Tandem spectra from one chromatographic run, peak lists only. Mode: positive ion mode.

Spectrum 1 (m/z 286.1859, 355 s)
strong (>30%): 186.057 286.182 175.065
medium (5-30%): 188.072 147.066 146.062 159.074 187.064 202.092 176.066

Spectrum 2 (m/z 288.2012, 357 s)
strong (>30%): 288.197 286.181 186.056 175.061
medium (5-30%): 174.056 176.069 201.072 188.072 159.065 147.069

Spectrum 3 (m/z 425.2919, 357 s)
strong (>30%): 425.292
medium (5-30%): 333.992 312.208 263.957 292.985 289.009 259.954 337.314 301.136 307.024

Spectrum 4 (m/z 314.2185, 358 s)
strong (>30%): 175.064 312.366 174.061 186.060
medium (5-30%): 188.079 200.070 160.077 146.056 198.096 242.063

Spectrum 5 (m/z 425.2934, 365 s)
strong (>30%): 340.247 260.160 97.071 244.120 94.074 212.074 272.065 322.313 386.378 221.230

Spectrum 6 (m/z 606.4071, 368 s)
strong (>30%): 371.244 407.205 408.229 134.105 504.786 391.306 591.371 603.384 604.448

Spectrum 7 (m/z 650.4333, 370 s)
strong (>30%): 650.429
medium (5-30%): 73.064 188.102 647.478 169.088 251.040 377.225 261.169 141.149 289.201

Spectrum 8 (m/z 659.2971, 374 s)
strong (>30%): 659.292
medium (5-30%): 551.333 146.060 286.173 288.204 626.329 164.012 123.121 582.260
weak (<5%): 495.255

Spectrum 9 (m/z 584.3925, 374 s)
strong (>30%): 584.387
medium (5-30%): 385.221 582.345 242.162 437.328 239.152 136.106 133.081 170.050 296.190

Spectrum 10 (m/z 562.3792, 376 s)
strong (>30%): 562.371
medium (5-30%): 181.161 560.427 199.180 510.011 498.262 83.083 144.079 152.122
weak (<5%): 559.426

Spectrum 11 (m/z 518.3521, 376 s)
strong (>30%): 260.185 261.158 515.402 377.212 516.408 144.025 227.118 308.167 136.068 353.398

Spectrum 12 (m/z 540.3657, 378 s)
strong (>30%): 537.397 538.402
medium (5-30%): 177.135 123.121 454.316 532.861 284.160 347.171 439.214 286.162

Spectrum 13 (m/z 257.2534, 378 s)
strong (>30%): 175.066 186.062 146.063 147.063
medium (5-30%): 158.075 187.098 188.065 200.058 176.070 159.079

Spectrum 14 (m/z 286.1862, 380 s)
strong (>30%): 286.183 186.056 175.064
medium (5-30%): 188.071 200.072 146.060 176.073 272.203 147.069 189.076

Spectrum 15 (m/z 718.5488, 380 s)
strong (>30%): 577.517 578.521
medium (5-30%): 265.254 239.239 575.499 579.539 282.285 339.289 247.240 219.209

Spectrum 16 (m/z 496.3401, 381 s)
strong (>30%): 243.115 146.091 171.166 276.148 248.974 246.145 95.084 249.104 462.312 233.190

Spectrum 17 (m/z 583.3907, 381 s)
strong (>30%): 583.384 437.323 239.162
medium (5-30%): 385.225 311.297 386.228 240.159 565.380 267.188 298.226

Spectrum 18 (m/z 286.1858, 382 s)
strong (>30%): 186.059 175.062
medium (5-30%): 146.060 272.203 200.074 202.084 174.057 273.204 188.072 201.076

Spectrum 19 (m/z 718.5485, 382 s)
strong (>30%): 577.517 578.522
medium (5-30%): 579.527 239.242 575.511 282.279 313.276 95.084 339.303 576.516

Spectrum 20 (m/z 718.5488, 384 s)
strong (>30%): 577.517 578.523
medium (5-30%): 265.254 579.527 282.280 339.290 308.299 81.070 575.503 109.101

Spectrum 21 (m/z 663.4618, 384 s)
strong (>30%): 495.268 551.324 383.139 439.200 496.266 327.078 552.323 607.382
medium (5-30%): 440.197 608.393

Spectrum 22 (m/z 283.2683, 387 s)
strong (>30%): 186.057 175.062 214.093
medium (5-30%): 146.060 200.070 125.102 171.091 158.068 188.079 216.107

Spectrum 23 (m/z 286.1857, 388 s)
strong (>30%): 286.182 186.056 175.065 146.060 284.302 188.073
medium (5-30%): 158.060 184.078 201.083 202.090

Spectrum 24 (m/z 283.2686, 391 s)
strong (>30%): 186.050 226.097 266.126 175.059 149.134 174.055 187.063
medium (5-30%): 188.065 183.069 83.092

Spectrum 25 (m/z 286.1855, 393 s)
strong (>30%): 286.183 186.057
medium (5-30%): 175.061 284.295 188.072 189.075 146.061 176.069 147.069 240.132

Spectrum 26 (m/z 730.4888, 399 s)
strong (>30%): 686.440 687.447
medium (5-30%): 685.442 509.330
weak (<5%): 509.653 265.243 286.185 589.508 686.639 314.748

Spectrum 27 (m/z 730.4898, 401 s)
strong (>30%): 686.444 687.441 685.438
medium (5-30%): 730.483 589.522 367.252 688.438
weak (<5%): 306.279 144.845 423.174

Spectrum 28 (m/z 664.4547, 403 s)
strong (>30%): 495.267 551.333 439.206 496.269 552.338
medium (5-30%): 607.391 383.144 440.210 327.082 384.138

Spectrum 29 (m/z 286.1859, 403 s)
strong (>30%): 286.184 175.065 186.056 188.074
medium (5-30%): 162.057 202.086 146.065 284.328 118.061 189.078

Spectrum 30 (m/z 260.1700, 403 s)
strong (>30%): 260.167 175.064
medium (5-30%): 147.068 188.076 159.071 176.069 186.062 189.073 162.076 258.149

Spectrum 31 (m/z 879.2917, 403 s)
strong (>30%): 471.107 473.103
medium (5-30%): 172.117 472.108 116.055 474.106 286.038
weak (<5%): 475.100 128.144 173.120

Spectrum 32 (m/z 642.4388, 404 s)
strong (>30%): 89.061 564.012 306.157 91.063 140.068 373.730 581.616 607.413 311.297 537.374

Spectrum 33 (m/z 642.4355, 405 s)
strong (>30%): 166.092 133.089 147.125 344.233 352.273 247.087 616.701 287.177 289.201 438.788

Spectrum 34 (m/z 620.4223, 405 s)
strong (>30%): 620.414
medium (5-30%): 177.113 286.180
weak (<5%): 178.115 292.211 211.156 133.089 513.228 331.161 319.014

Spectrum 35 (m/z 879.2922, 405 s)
strong (>30%): 471.108 473.104
medium (5-30%): 172.117 472.109 116.055 474.103
weak (<5%): 286.035 475.099 288.030 173.120

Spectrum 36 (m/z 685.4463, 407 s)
strong (>30%): 496.260 552.318 649.709 247.237 638.270 135.119 177.112 642.803 559.961 228.147

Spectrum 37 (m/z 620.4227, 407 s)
strong (>30%): 620.414
weak (<5%): 617.434 242.946 133.089 89.058 158.091 199.098 528.530 582.830 383.128

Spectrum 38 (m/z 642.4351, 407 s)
strong (>30%): 642.429
medium (5-30%): 124.084
weak (<5%): 144.079 311.724 558.364 255.167 604.556 221.135 289.168 95.090

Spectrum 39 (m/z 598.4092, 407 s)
strong (>30%): 598.401
medium (5-30%): 284.160
weak (<5%): 314.216 596.274 71.094 172.068 146.098 166.092 141.156 326.180

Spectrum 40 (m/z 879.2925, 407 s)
strong (>30%): 471.106 473.107
medium (5-30%): 172.117 472.109 286.035 116.055 474.099
weak (<5%): 128.146 216.093 217.110

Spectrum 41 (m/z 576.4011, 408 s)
strong (>30%): 240.963 263.274 89.055 349.372 573.893 391.192 259.163 537.321 186.949 573.438

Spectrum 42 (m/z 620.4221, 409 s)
strong (>30%): 620.415
medium (5-30%): 291.209 409.150 240.958 577.339
weak (<5%): 485.342 440.845 313.945 286.191 312.197

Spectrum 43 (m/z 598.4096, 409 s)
strong (>30%): 596.312 87.043 177.115 377.216 117.093 595.780 315.209 315.075 131.074 133.089

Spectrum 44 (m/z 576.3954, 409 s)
strong (>30%): 240.965 222.169 290.166 347.183 97.108 268.178 404.207 573.240 155.108 289.200

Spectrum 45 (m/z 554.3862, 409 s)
strong (>30%): 288.193 270.207 551.643 552.406 133.089 299.354 298.355 347.171 463.299 177.121

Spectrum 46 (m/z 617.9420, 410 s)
strong (>30%): 240.960 286.178 577.328 409.140 615.420 445.326 243.841 188.101 277.177 489.353

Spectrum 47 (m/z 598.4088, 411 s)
strong (>30%): 598.401
medium (5-30%): 596.301
weak (<5%): 144.079 133.085 530.583 537.381 452.253 201.108 553.719 580.094

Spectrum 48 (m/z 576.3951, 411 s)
strong (>30%): 576.388
weak (<5%): 89.061 543.255 240.967 552.086 351.209 144.079 573.416 409.173 305.164

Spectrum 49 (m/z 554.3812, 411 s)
strong (>30%): 554.374
weak (<5%): 287.177 283.183 177.112 299.192 551.624 89.061 123.121 258.159 244.130

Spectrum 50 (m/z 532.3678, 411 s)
strong (>30%): 500.498 468.017 487.310 330.233 405.426 530.442 529.374 102.069 283.173 375.209

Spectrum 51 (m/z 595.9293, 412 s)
strong (>30%): 166.084 177.112 497.295 89.049 184.076 586.451 83.083 520.355 545.262 97.102

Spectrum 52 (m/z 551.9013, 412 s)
strong (>30%): 144.079 80.055 222.150 537.344 189.152 133.089 311.308 375.197 454.914 313.189

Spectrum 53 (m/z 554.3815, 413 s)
strong (>30%): 554.375
weak (<5%): 551.634 268.178 288.139 270.175 369.110 511.251 221.126 135.979 282.187

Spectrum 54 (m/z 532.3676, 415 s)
strong (>30%): 276.170 210.138 320.176 529.393 221.158 274.161 525.296 233.083 377.212 515.569

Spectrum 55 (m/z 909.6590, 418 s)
strong (>30%): 909.649 245.139 577.518 286.179
medium (5-30%): 288.200 244.171 246.154 243.085 352.680 516.134

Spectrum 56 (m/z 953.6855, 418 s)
strong (>30%): 288.197 286.180
medium (5-30%): 289.201 287.187 953.672

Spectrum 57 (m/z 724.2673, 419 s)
strong (>30%): 685.439
medium (5-30%): 686.443 683.233 685.232
weak (<5%): 684.236

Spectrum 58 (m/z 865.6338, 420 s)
strong (>30%): 865.626
medium (5-30%): 532.355 200.242 202.177 199.118 532.833 204.107 273.202
weak (<5%): 245.137 554.861

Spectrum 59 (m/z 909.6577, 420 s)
strong (>30%): 245.139 909.655 537.400 288.199 244.166
medium (5-30%): 577.521 287.184 712.928 246.140 286.181

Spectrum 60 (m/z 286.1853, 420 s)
strong (>30%): 186.056 175.061 188.075 159.069 146.063 200.073
medium (5-30%): 258.149 183.066 284.314 147.072

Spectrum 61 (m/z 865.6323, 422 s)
strong (>30%): 865.623
medium (5-30%): 532.858 393.288 532.360 204.103 199.125 161.022
weak (<5%): 383.328 739.274 204.166

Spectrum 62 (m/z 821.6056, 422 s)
strong (>30%): 821.598
medium (5-30%): 488.339 488.841 489.326 685.445 156.087 158.118
weak (<5%): 162.121 327.183 489.876

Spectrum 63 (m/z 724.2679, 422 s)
strong (>30%): 685.437
medium (5-30%): 686.439 683.233 685.229
weak (<5%): 684.240 686.227 415.110 607.379

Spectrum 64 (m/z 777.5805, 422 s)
strong (>30%): 777.571 444.307
medium (5-30%): 444.808 607.398 239.156
weak (<5%): 260.160 338.334 187.142 342.355 445.358

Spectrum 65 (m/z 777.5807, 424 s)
strong (>30%): 261.168 655.487 367.227 551.323 184.085 274.140 155.140 321.192 287.199 765.639

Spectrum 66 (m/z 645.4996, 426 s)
strong (>30%): 645.492
weak (<5%): 301.180 180.034 260.170 338.321 601.316 643.433 261.178 474.160 311.162

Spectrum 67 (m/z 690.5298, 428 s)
strong (>30%): 690.522 687.445 686.438
medium (5-30%): 688.441 551.505 350.337 362.199
weak (<5%): 243.950 311.319 688.976

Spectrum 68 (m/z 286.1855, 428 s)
strong (>30%): 286.182 175.063 186.054
medium (5-30%): 146.060 188.075 284.192 147.070 187.065 202.079 201.081

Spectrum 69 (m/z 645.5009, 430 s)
strong (>30%): 260.166 513.789 261.178 304.196 385.289 187.054 474.194 643.422 551.322
medium (5-30%): 337.220

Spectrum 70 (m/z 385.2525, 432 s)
strong (>30%): 273.122 160.997 102.012
medium (5-30%): 274.123 162.992 161.995 118.975 275.120
weak (<5%): 231.100

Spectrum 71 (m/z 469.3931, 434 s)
strong (>30%): 368.355 311.292 116.054
medium (5-30%): 266.094 172.110 278.090 286.033 425.326 467.370 428.355

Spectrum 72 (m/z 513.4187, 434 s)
strong (>30%): 286.173 259.163 510.861 451.359 305.198 213.235 443.297 271.161 276.243 384.263

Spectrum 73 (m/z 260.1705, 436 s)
strong (>30%): 175.064
medium (5-30%): 188.074 146.060 186.060 159.072 147.068 258.154 148.077 176.069 200.106

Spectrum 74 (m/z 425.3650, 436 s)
strong (>30%): 423.323
medium (5-30%): 407.293 351.232
weak (<5%): 391.246 239.106 393.123 408.280 392.283 423.036 115.964

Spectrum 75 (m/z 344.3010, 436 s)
strong (>30%): 328.264 329.271
medium (5-30%): 245.176 314.254 202.119 342.245 341.403 230.159 330.281 286.227

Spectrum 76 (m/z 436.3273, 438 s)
strong (>30%): 380.257 420.293 327.297
medium (5-30%): 149.025 381.270 421.303 130.047 211.146 270.070 363.170

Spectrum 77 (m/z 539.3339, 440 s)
strong (>30%): 497.278 498.282
medium (5-30%): 441.209 288.195 499.276 537.412 309.114 292.199
weak (<5%): 361.192 174.004

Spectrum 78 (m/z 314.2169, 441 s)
strong (>30%): 314.217
medium (5-30%): 175.061 186.054 188.074 296.288 174.056 312.376 147.062 202.085 160.077

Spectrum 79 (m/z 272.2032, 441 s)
strong (>30%): 272.205 270.188
medium (5-30%): 184.073 175.062 159.067 147.062 188.077 172.073 160.077 185.080

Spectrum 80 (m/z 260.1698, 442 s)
strong (>30%): 260.167 175.063
medium (5-30%): 147.070 188.070 159.071 189.078 146.064
weak (<5%): 187.062 162.051 176.068

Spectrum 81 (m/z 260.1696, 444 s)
strong (>30%): 260.166 175.064
medium (5-30%): 147.067 186.059 188.071 159.070 258.154 158.061 146.057
weak (<5%): 172.071

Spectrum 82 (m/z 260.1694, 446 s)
strong (>30%): 175.063 147.066 186.058 188.071
medium (5-30%): 159.066 202.085 146.057 176.070 258.154 189.077

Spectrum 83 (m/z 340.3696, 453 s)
strong (>30%): 270.291 338.274 174.055 301.070 256.262 151.149 175.065 214.093 167.145 186.053

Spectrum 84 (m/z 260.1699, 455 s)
strong (>30%): 175.064
medium (5-30%): 188.072 176.069 186.059 159.065 147.067 162.052 258.149 189.077 146.063

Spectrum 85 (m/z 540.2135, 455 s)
strong (>30%): 172.115 116.052
medium (5-30%): 270.185 374.021 274.181 304.140 522.056 335.097 130.127 193.196

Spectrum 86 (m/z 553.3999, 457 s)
strong (>30%): 313.182
medium (5-30%): 314.186 263.198 315.178
weak (<5%): 550.623 551.631

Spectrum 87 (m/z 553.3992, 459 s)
strong (>30%): 313.182
medium (5-30%): 314.186 315.184 263.197
weak (<5%): 550.633 551.630 312.172

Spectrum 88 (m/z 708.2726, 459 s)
strong (>30%): 667.236
medium (5-30%): 669.233 668.237 670.232 651.201 433.117 317.040 383.090 653.197 671.216

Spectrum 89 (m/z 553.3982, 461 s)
strong (>30%): 313.181 550.626 314.180
medium (5-30%): 551.630 553.395 298.345 286.182 315.176 312.179 263.209

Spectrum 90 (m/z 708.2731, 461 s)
strong (>30%): 667.239 668.239 669.234
medium (5-30%): 317.045 383.091 335.066 651.205 299.032 670.246 685.238

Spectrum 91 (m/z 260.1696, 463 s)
strong (>30%): 260.166 175.062
medium (5-30%): 146.058 186.058 188.072 258.149 147.065 176.066 159.068
weak (<5%): 105.033

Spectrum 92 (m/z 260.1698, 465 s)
strong (>30%): 260.167 175.067
medium (5-30%): 188.073 147.069 146.060 176.068 159.068
weak (<5%): 258.143 163.055 148.077

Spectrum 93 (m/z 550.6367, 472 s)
strong (>30%): 288.204 299.358 506.405 298.348 509.393 313.189 208.883 258.148 333.135 503.340

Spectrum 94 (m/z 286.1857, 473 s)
strong (>30%): 286.182 186.056
medium (5-30%): 175.063 188.071 174.055 202.086 158.067 146.064 147.065 159.070

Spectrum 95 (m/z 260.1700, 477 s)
strong (>30%): 260.167 175.065
medium (5-30%): 186.052 188.072 176.065 119.074 146.060
weak (<5%): 147.068 258.152 174.055

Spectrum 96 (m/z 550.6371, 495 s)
strong (>30%): 550.634
medium (5-30%): 512.389 286.181 547.825 288.203 313.189 508.357
weak (<5%): 298.366

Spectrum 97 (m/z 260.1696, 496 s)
strong (>30%): 260.167 175.064
medium (5-30%): 188.066 146.058 186.060 147.066 159.073
weak (<5%): 198.092 258.148 133.052

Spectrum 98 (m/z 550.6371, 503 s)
strong (>30%): 174.021 298.348 135.111 175.065 289.178 288.182 167.046 513.211 90.977 224.150

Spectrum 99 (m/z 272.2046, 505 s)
strong (>30%): 270.186 272.202 159.072 184.077
medium (5-30%): 185.084 172.079 186.059 174.055 219.168 160.077

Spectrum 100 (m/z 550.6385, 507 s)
strong (>30%): 511.400 548.597 158.982 226.225 298.354 439.173 509.377 205.150 432.361 211.146

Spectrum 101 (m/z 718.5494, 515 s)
strong (>30%): 577.518 578.518
medium (5-30%): 579.539 282.283 265.258 289.178 313.286 308.296 575.497 479.378

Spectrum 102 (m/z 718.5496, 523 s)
strong (>30%): 577.514
medium (5-30%): 578.523 579.536 239.234 149.134 576.502 248.249 266.253 282.279 95.087

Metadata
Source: Pseudomonas aeruginosa
Acquired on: microTOF LC
Run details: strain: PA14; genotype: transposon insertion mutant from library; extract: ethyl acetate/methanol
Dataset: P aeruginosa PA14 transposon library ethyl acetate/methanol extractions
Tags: proteomics
